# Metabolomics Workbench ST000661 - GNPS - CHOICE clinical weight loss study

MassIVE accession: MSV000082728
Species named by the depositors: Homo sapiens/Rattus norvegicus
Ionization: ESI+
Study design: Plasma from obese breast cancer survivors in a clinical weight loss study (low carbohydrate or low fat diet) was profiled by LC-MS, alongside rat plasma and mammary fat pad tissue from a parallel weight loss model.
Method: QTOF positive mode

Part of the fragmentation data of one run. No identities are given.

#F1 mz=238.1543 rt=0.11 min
{"peak_mz": [116.969,238.155,196.039,117.972,195.035,196.144,84.083,154.096,221.142,196.106,221.154,159.059,197.045,155.083,196.918,112.049,134.978,59.052], "relInt": [100.0,98.8,88.7,41.8,39.7,36.6,22.8,20.7,15.9,12.6,11.5,10.8,8.4,8.3,7.8,7.3,7.0,6.6]}

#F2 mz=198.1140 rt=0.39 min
{"peak_mz": [180.088,85.030,163.061,145.050,127.040,181.026,97.030,69.036,61.032,110.074,109.028,57.037,162.077,73.032,115.042,81.039,156.079,152.034], "relInt": [100.0,97.0,96.9,95.2,63.1,56.7,35.5,19.4,19.2,15.1,14.2,13.8,12.6,12.0,10.8,10.4,9.3,9.1]}

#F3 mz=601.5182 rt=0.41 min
{"peak_mz": [601.520,263.240,569.236,584.235,397.076,387.403,59.062,123.115], "relInt": [100.0,5.4,3.9,3.0,2.5,1.6,1.0,0.9]}

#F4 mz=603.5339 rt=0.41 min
{"peak_mz": [603.538,339.114,439.148,544.204,114.896,601.319,543.209,521.241,521.159,423.182,601.466,112.894,284.978,140.061,550.578,232.068,521.209,81.072], "relInt": [100.0,9.6,9.5,8.1,7.5,5.1,4.9,4.8,4.6,4.3,3.8,3.3,2.6,2.5,2.5,2.4,2.0,1.9]}

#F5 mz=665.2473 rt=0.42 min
{"peak_mz": [567.021,387.061,506.948,500.984,418.974,582.996,112.895,336.975,566.974,222.990,566.936,278.901,501.092,326.974,424.959,500.925,318.919,386.997], "relInt": [100.0,88.3,50.1,47.9,46.6,46.0,43.3,42.7,40.5,40.4,38.9,38.6,38.4,38.1,37.1,36.5,35.8,35.5]}

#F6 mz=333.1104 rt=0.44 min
{"peak_mz": [136.941,234.918], "relInt": [100.0,41.7]}

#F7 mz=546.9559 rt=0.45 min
{"peak_mz": [292.877,136.943,112.897,268.832,448.810,464.952,464.783,284.970,308.850,448.918,212.870,234.918,310.843,300.942,351.013,334.896,218.944,114.896], "relInt": [100.0,64.7,55.8,47.8,38.3,31.4,24.2,23.4,23.1,21.2,15.2,15.0,14.7,12.0,10.9,10.7,10.6,10.3]}

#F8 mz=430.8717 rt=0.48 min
{"peak_mz": [136.940,234.917,332.895,430.872], "relInt": [100.0,95.8,60.2,7.5]}

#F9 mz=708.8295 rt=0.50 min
{"peak_mz": [610.851,512.875,332.896,316.921,234.918,708.827,414.899,136.940,528.847,218.944,430.873,626.831,610.774,575.496,610.929,526.941], "relInt": [100.0,82.4,70.6,66.0,61.9,45.9,44.2,27.3,20.8,18.0,9.1,4.8,3.4,2.5,2.3,2.0]}

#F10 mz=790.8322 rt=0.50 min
{"peak_mz": [790.835,594.877,316.921,512.877,610.851,496.902,332.894,414.897,234.917,692.854,398.926,218.942,491.378,136.940,528.842,626.814,493.388,692.794], "relInt": [100.0,96.8,90.1,73.3,65.8,65.7,63.7,39.5,38.8,34.6,18.4,17.8,16.9,15.3,15.2,13.1,12.9,10.9]}

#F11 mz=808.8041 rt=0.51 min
{"peak_mz": [808.804,612.848,514.873,332.896,234.917,334.895,710.822,628.828,610.858,748.770,316.921,432.854,176.875,512.878,528.846,650.788,414.897,416.868], "relInt": [100.0,77.0,50.5,42.1,28.6,27.1,25.4,25.0,24.2,23.7,22.7,21.5,20.6,19.1,18.6,17.8,15.3,14.4]}

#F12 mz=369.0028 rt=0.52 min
{"peak_mz": [369.000,270.948,306.999,325.010,279.005,286.953,136.935,271.053,308.987,112.894], "relInt": [100.0,64.5,7.3,5.5,5.2,3.4,2.4,2.2,1.6,1.3]}

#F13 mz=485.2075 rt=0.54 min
{"peak_mz": [485.209,466.972,406.944,387.142,425.131,466.986,387.110,424.962], "relInt": [100.0,13.9,9.4,8.1,7.5,3.3,3.0,2.1]}

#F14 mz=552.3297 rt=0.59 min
{"peak_mz": [552.327,184.074,534.326,452.250,405.973,511.283,104.105,405.958,412.209,104.116,218.019,177.135], "relInt": [100.0,21.8,15.9,7.3,6.9,5.8,5.3,5.2,3.5,1.8,1.3,1.1]}

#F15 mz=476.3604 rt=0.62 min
{"peak_mz": [476.362,101.108,377.262,416.189,101.073,376.263,416.214,299.199,398.174,100.112,59.063,302.192,253.196], "relInt": [100.0,71.3,10.9,6.9,4.8,4.3,3.6,3.1,2.1,2.0,1.9,1.7,1.6]}

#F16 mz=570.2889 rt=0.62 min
{"peak_mz": [195.036,570.290,116.968,376.262,134.979,152.989], "relInt": [100.0,64.6,12.9,2.2,2.2,2.1]}

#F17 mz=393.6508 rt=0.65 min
{"peak_mz": [376.261,302.187,377.084,293.186,292.202,209.128,275.176,375.074,358.250,377.378,218.128], "relInt": [100.0,17.0,10.8,9.6,9.4,6.4,5.8,3.8,3.1,2.9,2.9]}

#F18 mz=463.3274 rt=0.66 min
{"peak_mz": [376.261,463.327,293.191,302.185,88.076,269.137,444.995,421.934,384.966,376.292,341.017,292.192,274.193,446.127,195.033,296.991,275.174,119.087], "relInt": [100.0,84.4,19.1,16.6,9.2,8.5,5.4,5.3,5.1,4.8,3.6,3.3,3.2,2.7,2.7,2.2,2.1,2.1]}

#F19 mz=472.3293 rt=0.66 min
{"peak_mz": [472.331,97.076,431.247,413.252,395.225,414.224], "relInt": [100.0,59.8,30.3,11.3,11.1,2.8]}

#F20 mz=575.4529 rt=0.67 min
{"peak_mz": [575.458,142.158,200.201,376.261,516.228,558.203,381.272,515.174,200.140,515.143,474.124,557.230,515.304,497.170,474.108,104.105,199.143,557.391], "relInt": [100.0,30.9,30.9,24.3,15.6,7.9,6.5,5.4,4.7,4.3,3.6,3.4,3.2,3.2,3.1,2.9,2.7,2.2]}

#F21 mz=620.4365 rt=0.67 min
{"peak_mz": [620.434,245.185,561.203,561.238,245.139,245.161,603.381,426.136], "relInt": [100.0,99.2,6.8,6.8,6.7,6.7,3.5,2.9]}

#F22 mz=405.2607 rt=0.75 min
{"peak_mz": [388.197,332.134,405.264,331.130,175.016,327.198,176.017,276.071,299.203,195.037,309.187,275.071,387.191,263.178,121.067,322.188], "relInt": [100.0,61.1,56.8,16.4,14.3,10.1,5.1,5.0,4.7,4.4,4.0,3.8,3.2,2.6,2.5,2.4]}

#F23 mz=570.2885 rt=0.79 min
{"peak_mz": [195.036,570.290,116.968,134.979,376.259], "relInt": [100.0,77.7,10.5,2.4,2.1]}

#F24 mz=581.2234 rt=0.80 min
{"peak_mz": [195.036,581.225,116.968], "relInt": [100.0,55.2,11.0]}

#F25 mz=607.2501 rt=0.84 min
{"peak_mz": [590.229,607.255,534.168,369.183,544.187,313.120,181.024,589.092,283.111,227.049,478.103], "relInt": [100.0,16.1,14.7,7.0,4.4,4.1,4.1,2.2,2.2,2.1,2.1]}

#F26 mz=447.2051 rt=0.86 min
{"peak_mz": [447.207,353.188,165.032,429.014,391.145,387.193,195.037,297.128,241.059,391.105,391.158,405.949,388.210,368.995,324.998,253.091,147.118,175.015], "relInt": [100.0,26.7,13.8,11.2,10.6,6.8,6.0,5.3,4.5,4.4,3.3,3.2,2.9,2.6,2.0,1.9,1.8,1.6]}

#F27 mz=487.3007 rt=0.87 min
{"peak_mz": [427.012,293.214,232.986,101.109,324.912,425.654,146.872,427.258,59.064,470.355,217.017,445.025,361.242,195.037,215.140,233.003,173.128,469.257], "relInt": [100.0,38.5,36.2,25.0,23.8,17.8,16.3,11.9,10.7,8.3,8.1,8.1,7.3,6.7,6.3,5.1,4.4,4.2]}

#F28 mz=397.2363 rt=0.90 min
{"peak_mz": [397.235,380.216,337.211,149.022,344.266,150.030,262.146,379.295,145.103,255.210,254.163,149.031,241.197,57.078,159.119,59.068,213.132,131.087], "relInt": [100.0,14.2,8.4,4.3,4.0,4.0,3.5,3.2,2.6,2.6,2.6,2.5,2.5,2.5,2.0,1.7,1.6,1.2]}

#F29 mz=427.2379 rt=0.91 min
{"peak_mz": [427.240,232.994,59.064], "relInt": [100.0,34.8,33.9]}

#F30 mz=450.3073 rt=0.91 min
{"peak_mz": [409.175,394.090,338.037,260.996,450.313,394.080,393.094,337.022,394.108,374.248,59.061,338.025,349.092], "relInt": [100.0,56.6,19.6,17.2,16.9,15.9,15.8,14.7,10.6,10.3,8.0,7.3,5.0]}

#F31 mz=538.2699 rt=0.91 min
{"peak_mz": [538.267,451.166,493.210,395.104,331.130,433.156,387.193,377.095,195.037,344.230,478.227,451.193,184.070,165.041,339.041,117.013], "relInt": [100.0,86.2,42.4,34.6,30.7,19.0,17.0,11.4,7.9,6.8,4.8,3.1,3.0,2.8,2.7,2.4]}

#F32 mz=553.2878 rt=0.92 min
{"peak_mz": [553.281,452.173,451.165,493.207,395.109,377.098,497.243,331.129,195.038,434.156,396.107,494.219,332.133,449.742,59.064,341.187,492.926,433.166], "relInt": [100.0,60.7,60.1,40.9,15.5,13.8,13.5,12.3,10.0,8.9,8.5,7.9,6.5,6.0,6.0,5.3,4.7,4.4]}

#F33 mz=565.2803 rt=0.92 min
{"peak_mz": [565.280,371.055,509.218,195.036,59.064,329.007,310.998,116.970,353.049,268.948], "relInt": [100.0,55.7,17.0,16.7,8.0,7.1,4.3,2.7,2.4,1.4]}

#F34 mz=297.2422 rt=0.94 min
{"peak_mz": [279.231,183.147,255.169,195.034,281.046,214.959,155.109,127.085,123.114,123.081,109.105,191.179,83.089,145.098,135.115,116.971,255.179,214.950], "relInt": [100.0,27.6,27.1,22.1,20.9,13.3,11.3,10.2,10.1,10.0,9.5,9.4,8.3,8.2,7.9,7.3,7.2,6.6]}

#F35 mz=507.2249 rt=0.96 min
{"peak_mz": [451.165,395.094,331.134,377.089,405.950,195.035,433.150,387.186,384.972,446.970,433.175,387.211,175.014,462.227,446.868], "relInt": [100.0,24.8,16.2,15.5,14.1,11.9,8.3,7.9,7.8,6.3,6.2,2.9,2.6,2.1,2.1]}

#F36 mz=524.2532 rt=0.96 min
{"peak_mz": [451.166,395.102,331.130,433.155,524.257,387.193,507.227,377.095], "relInt": [100.0,16.8,11.9,9.4,9.1,7.7,6.1,6.0]}

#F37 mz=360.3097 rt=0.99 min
{"peak_mz": [163.075,105.034,343.155], "relInt": [100.0,22.1,16.1]}

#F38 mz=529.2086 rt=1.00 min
{"peak_mz": [473.147,529.209,409.173,195.037], "relInt": [100.0,34.1,22.8,2.2]}

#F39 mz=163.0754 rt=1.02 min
{"peak_mz": [105.034,163.074,77.041,53.041,51.027,95.059], "relInt": [100.0,61.4,54.0,8.1,5.6,2.7]}

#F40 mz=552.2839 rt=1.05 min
{"peak_mz": [451.167,552.282,395.108,433.161,496.224,331.129,377.087,387.195,195.034,59.067,451.209], "relInt": [100.0,93.0,28.4,16.8,16.1,13.9,7.4,4.5,3.6,2.3,2.3]}

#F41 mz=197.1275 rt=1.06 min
{"peak_mz": [197.129,116.969,113.037,155.118,117.973,155.089,155.084,152.922,112.937,88.938,95.060,89.940,137.111,135.117], "relInt": [100.0,73.6,34.4,23.1,17.8,13.6,8.2,8.1,7.0,6.2,4.3,4.1,2.6,2.5]}

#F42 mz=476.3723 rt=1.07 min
{"peak_mz": [423.325,441.340,405.313,459.343,297.218,269.192,101.108,310.152,109.106,197.132,145.102], "relInt": [100.0,50.3,29.7,25.7,12.7,9.1,7.4,6.5,5.8,5.2,2.2]}

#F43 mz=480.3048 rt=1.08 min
{"peak_mz": [184.074,419.946,297.235,286.203,462.311,355.069,445.329,444.017,195.036,463.355,462.299,199.147], "relInt": [100.0,58.1,23.5,23.0,21.9,19.2,14.4,14.3,14.3,12.2,7.3,4.8]}

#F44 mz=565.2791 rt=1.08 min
{"peak_mz": [371.055,565.282,195.036,329.009,310.997,59.064,116.968,509.223,353.044,268.950], "relInt": [100.0,45.4,32.2,13.3,4.7,4.6,4.5,3.7,2.5,2.3]}

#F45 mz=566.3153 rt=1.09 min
{"peak_mz": [566.319,372.060,371.056,184.074,195.035,506.254,451.166,450.231,104.109,59.063,329.006,196.040,403.159,447.193,330.019,162.947,391.157,268.946], "relInt": [100.0,30.9,16.1,14.7,13.4,11.6,9.3,7.4,7.0,6.2,5.0,5.0,4.9,4.7,3.7,3.7,3.4,3.0]}

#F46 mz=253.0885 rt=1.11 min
{"peak_mz": [195.036,116.968,59.064,253.089,134.978,152.990,114.953], "relInt": [100.0,79.9,46.3,12.0,6.1,4.2,3.6]}

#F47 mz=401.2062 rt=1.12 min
{"peak_mz": [59.065,289.069,195.037,116.967,255.991,383.149], "relInt": [100.0,44.2,26.3,10.6,10.4,6.4]}

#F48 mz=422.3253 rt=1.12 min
{"peak_mz": [422.328,405.158,349.100,85.033,293.033,195.035,327.043,377.268,362.067,161.131,175.015,95.106,84.079,144.103], "relInt": [100.0,21.4,15.2,6.7,4.8,4.7,4.0,3.3,3.2,2.8,2.2,1.6,1.0,0.7]}

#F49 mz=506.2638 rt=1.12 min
{"peak_mz": [506.262,447.194,104.110,383.964,456.164], "relInt": [100.0,30.1,18.0,6.2,4.5]}

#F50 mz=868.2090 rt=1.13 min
{"peak_mz": [614.162,868.216,808.191,674.204,559.138,570.168,614.205,674.173,808.260,632.167,858.083,498.152,808.221,674.228], "relInt": [100.0,83.4,64.3,17.9,12.7,10.8,9.7,8.6,8.2,6.2,4.8,4.1,3.5,2.1]}

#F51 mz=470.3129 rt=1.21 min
{"peak_mz": [470.315,184.073,389.349,452.315,185.081,186.081,429.115,104.120,452.293,104.106,105.112,186.087,116.971,106.110], "relInt": [100.0,19.2,13.0,9.1,5.0,4.2,3.8,2.7,2.6,2.5,1.9,1.7,1.3,1.3]}

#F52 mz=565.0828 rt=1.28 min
{"peak_mz": [371.056,195.037,329.009,565.080,268.951,311.000,116.969,353.048,295.007,237.080], "relInt": [100.0,27.7,15.9,5.9,5.1,5.1,3.7,3.2,2.0,2.0]}

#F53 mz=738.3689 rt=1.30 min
{"peak_mz": [544.342,184.074,738.375,526.330], "relInt": [100.0,28.5,15.2,4.0]}

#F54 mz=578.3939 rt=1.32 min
{"peak_mz": [520.339,184.074,578.392,502.329], "relInt": [100.0,52.8,10.3,3.9]}

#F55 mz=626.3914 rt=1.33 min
{"peak_mz": [568.341,184.074,626.399,550.334,104.108], "relInt": [100.0,10.2,6.0,4.8,3.4]}

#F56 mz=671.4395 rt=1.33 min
{"peak_mz": [671.444,104.109,574.308,653.303,526.265,104.123,523.208,222.019,611.294,566.298,184.074], "relInt": [100.0,12.7,5.7,3.6,1.8,1.6,1.4,1.2,1.0,0.9,0.8]}

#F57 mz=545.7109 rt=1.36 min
{"peak_mz": [184.074,527.335,185.077,104.109,125.001,543.620,86.099,105.112,166.063], "relInt": [100.0,39.3,27.7,18.7,8.5,5.8,4.8,4.8,2.3]}

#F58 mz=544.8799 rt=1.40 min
{"peak_mz": [184.074,526.330,104.109,125.001,86.099,542.627,166.063,258.112], "relInt": [100.0,40.2,20.6,10.5,7.0,3.3,3.3,2.3]}

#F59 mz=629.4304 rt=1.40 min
{"peak_mz": [629.430,86.099,558.358,532.312,184.078,71.075,571.360,570.339,104.109,583.292,558.297,139.017,195.046], "relInt": [100.0,16.5,10.3,3.9,2.4,2.1,2.0,1.5,1.2,1.0,1.0,1.0,0.9]}

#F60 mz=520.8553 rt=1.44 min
{"peak_mz": [184.074,502.332,104.109,125.000,86.099,518.703,337.276,166.063,258.111,443.258], "relInt": [100.0,37.6,22.6,11.7,5.9,4.4,3.7,3.6,3.2,2.6]}

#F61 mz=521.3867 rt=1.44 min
{"peak_mz": [184.074,503.335,185.077,104.109,125.000,105.112,519.695,86.099,338.279,258.111,166.063,444.260], "relInt": [100.0,53.3,35.0,27.1,8.4,7.8,6.6,5.3,4.8,2.9,2.6,2.6]}

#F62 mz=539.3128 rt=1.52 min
{"peak_mz": [539.315,502.331,184.074,104.108,509.779,455.188,319.194,479.189,124.999,86.098,313.282,443.277,240.100,537.610,343.195,240.115,162.948,502.259], "relInt": [100.0,11.8,10.0,8.2,5.3,5.2,3.7,3.1,2.5,2.3,2.2,2.1,1.9,1.6,1.5,1.4,1.4,1.3]}

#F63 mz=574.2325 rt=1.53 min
{"peak_mz": [574.234,368.067,176.009,204.043,274.083,323.176,83.051,135.020,304.094,290.081,211.056,159.022,338.050,322.113,262.060,353.182,222.052,267.113], "relInt": [100.0,21.8,13.7,9.9,3.6,2.5,2.1,2.1,2.0,1.8,1.5,1.5,1.4,1.3,1.1,1.1,1.1,1.0]}

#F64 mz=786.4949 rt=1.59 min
{"peak_mz": [786.501,592.338,558.288,515.306,455.193,683.375,726.307,518.320,515.814,502.256,558.329,409.280,499.213,104.107,533.256,313.277,623.101,184.073], "relInt": [100.0,11.8,10.4,5.1,4.2,3.7,3.5,3.3,3.1,2.9,2.6,2.5,1.8,1.8,1.7,1.5,1.4,1.3]}

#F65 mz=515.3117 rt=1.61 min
{"peak_mz": [515.315,313.275,240.099,104.108,431.194,478.260,478.334,478.283,485.777,162.947,237.089,316.957,86.099,239.235,359.185,419.184,419.197,346.027], "relInt": [100.0,10.4,8.3,8.2,6.3,4.5,4.4,4.0,3.9,3.5,2.8,1.8,1.8,1.6,1.5,1.2,1.2,1.1]}

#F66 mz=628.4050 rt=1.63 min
{"peak_mz": [570.361,184.074,552.349,104.114], "relInt": [100.0,17.4,5.6,2.4]}

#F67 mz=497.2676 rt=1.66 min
{"peak_mz": [184.074,479.335,185.077,104.109,125.001,105.112,314.279,86.099,420.261,166.063,258.111], "relInt": [100.0,45.2,34.7,23.6,7.7,7.0,6.5,4.9,2.6,2.6,2.3]}

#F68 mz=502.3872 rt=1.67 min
{"peak_mz": [443.275,485.350,399.254,104.108,359.206,184.075,313.279,161.018,291.234,319.282,133.087,125.000,185.077,131.009,165.092,89.063,86.100], "relInt": [100.0,28.4,12.3,10.6,10.4,10.2,6.9,6.6,4.8,4.5,4.2,3.6,3.1,2.9,2.6,2.6,2.3]}

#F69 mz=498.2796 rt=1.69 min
{"peak_mz": [184.073,185.076,480.336,186.078,104.109,125.000,105.111,496.775,315.279,86.099,496.339,313.274,479.334,421.265,166.063,314.277,106.114,478.328], "relInt": [100.0,45.4,43.8,34.3,25.5,9.1,8.8,5.4,4.9,4.8,4.2,3.3,3.1,2.7,2.7,2.5,2.3,2.2]}

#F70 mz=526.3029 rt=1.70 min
{"peak_mz": [526.308,203.010,104.108,262.084,478.265,370.178,313.224,301.988,238.884,242.048,206.066], "relInt": [100.0,17.8,13.2,7.8,6.6,3.5,3.2,3.2,1.6,0.9,0.9]}

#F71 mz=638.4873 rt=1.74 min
{"peak_mz": [496.338,184.073,638.495,354.128,478.334,104.108,580.355,478.268,478.362], "relInt": [100.0,97.4,37.3,7.7,5.1,4.8,4.2,3.8,2.6]}

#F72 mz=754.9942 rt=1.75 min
{"peak_mz": [754.992,496.342,518.322,184.074,478.329,104.107,386.062,459.246,258.116], "relInt": [100.0,34.3,32.0,19.9,11.9,9.4,7.0,3.8,2.1]}

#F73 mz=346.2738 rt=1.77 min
{"peak_mz": [346.279,302.026,196.041,214.049,240.035,171.007,258.037,124.968,284.016,156.009,238.013,286.167,243.002,112.102,154.032,302.051,72.082,286.221], "relInt": [100.0,58.4,33.0,31.3,28.4,28.0,24.6,23.9,23.2,19.1,18.9,15.5,14.3,13.0,11.4,10.6,10.4,10.3]}

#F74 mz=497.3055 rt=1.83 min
{"peak_mz": [184.074,479.333,185.076,104.108,105.112,125.000,314.277,495.780,86.099,258.112], "relInt": [100.0,42.7,36.1,24.3,6.3,6.2,5.7,4.3,4.2,2.2]}
